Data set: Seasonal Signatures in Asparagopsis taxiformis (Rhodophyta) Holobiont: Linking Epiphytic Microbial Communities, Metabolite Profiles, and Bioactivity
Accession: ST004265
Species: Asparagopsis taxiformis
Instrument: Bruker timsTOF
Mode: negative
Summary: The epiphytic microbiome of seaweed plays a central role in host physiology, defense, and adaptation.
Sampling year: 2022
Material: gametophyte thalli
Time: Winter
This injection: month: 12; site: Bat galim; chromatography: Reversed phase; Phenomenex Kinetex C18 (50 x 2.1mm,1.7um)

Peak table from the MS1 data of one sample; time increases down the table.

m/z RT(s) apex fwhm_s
668.318 555 1.5e3 27
928.791 557 3.1e3 10
936.823 557 2.5e3 8
998.749 557 1.6e3 7
421.282 557 1.3e3 14
666.303 559 3.1e3 26
556.303 561 1.3e3 13
127.001 562 2.1e3 52
455.272 563 3.1e3 40
553.373 565 3.6e3 6
469.287 565 3.3e3 51
599.544 568 3.6e3 10
654.302 569 2.0e3 15
236.106 571 1.4e3 7
305.249 573 3.0e3 8
612.273 575 3.3e3 11
648.249 575 2.5e3 9
475.322 577 2.1e3 10
468.250 577 2.0e3 9
591.463 579 3.3e3 28
417.340 579 2.6e3 40
917.838 581 3.5e3 7
395.317 581 3.2e3 8
734.309 581 2.6e3 8
605.479 581 2.6e3 27
225.150 581 2.0e3 9
411.170 581 1.1e3 16
595.376 582 1.2e3 7
625.560 584 3.1e3 10
136.892 584 2.3e3 96
563.248 584 1.6e3 26
403.325 585 1.9e3 21
782.887 587 2.8e3 7
130.944 587 2.3e3 122
874.821 587 2.1e3 7
221.155 588 3.2e3 46
379.181 590 3.2e3 7
783.525 590 2.4e3 10
769.510 590 2.0e3 10
634.278 592 2.1e3 9
409.405 592 1.8e3 35
435.297 592 1.5e3 43
468.250 594 3.7e3 12
345.015 594 3.2e3 9
528.269 594 3.0e3 11
536.294 594 1.8e3 11
858.828 594 1.6e3 7
475.322 594 1.5e3 7
305.004 596 3.6e3 11
680.318 596 3.3e3 18
521.328 596 2.7e3 9
656.298 596 2.2e3 9
323.258 598 2.8e3 7
240.793 598 1.5e3 22
631.288 598 1.2e3 7
720.320 599 1.4e3 18
661.439 603 1.9e3 23
381.374 604 3.6e3 27
626.271 608 3.5e3 13
285.127 608 3.2e3 35
889.588 608 1.9e3 9
702.304 608 1.5e3 14
925.566 610 2.8e3 13
326.270 612 2.5e3 7
660.284 614 2.2e3 9
710.265 615 1.8e3 7
648.249 615 1.8e3 7
639.575 617 1.8e3 16
697.407 621 3.2e3 11
853.488 623 2.9e3 9
851.490 623 2.9e3 9
889.464 623 2.4e3 26
683.338 623 2.0e3 9
366.347 623 1.3e3 8
226.835 625 2.6e3 109
897.494 625 2.2e3 26
367.358 625 2.0e3 42
367.262 625 1.3e3 15
297.245 625 1.2e3 11
497.328 626 2.7e3 11
332.296 626 2.4e3 16
496.283 626 2.1e3 13
476.276 626 2.0e3 9
405.037 626 1.7e3 9
461.363 628 2.9e3 13
230.831 628 2.7e3 68
681.412 628 2.2e3 7
795.528 628 2.1e3 29
555.391 628 1.8e3 7
556.304 628 1.6e3 16
174.841 630 2.7e3 82
809.542 630 2.2e3 20
481.303 630 2.2e3 112
196.910 630 1.4e3 24
536.383 632 1.4e3 26
230.872 632 1.3e3 16
662.327 635 3.1e3 11
750.305 635 2.9e3 17
899.492 635 2.1e3 32
475.343 635 2.1e3 20
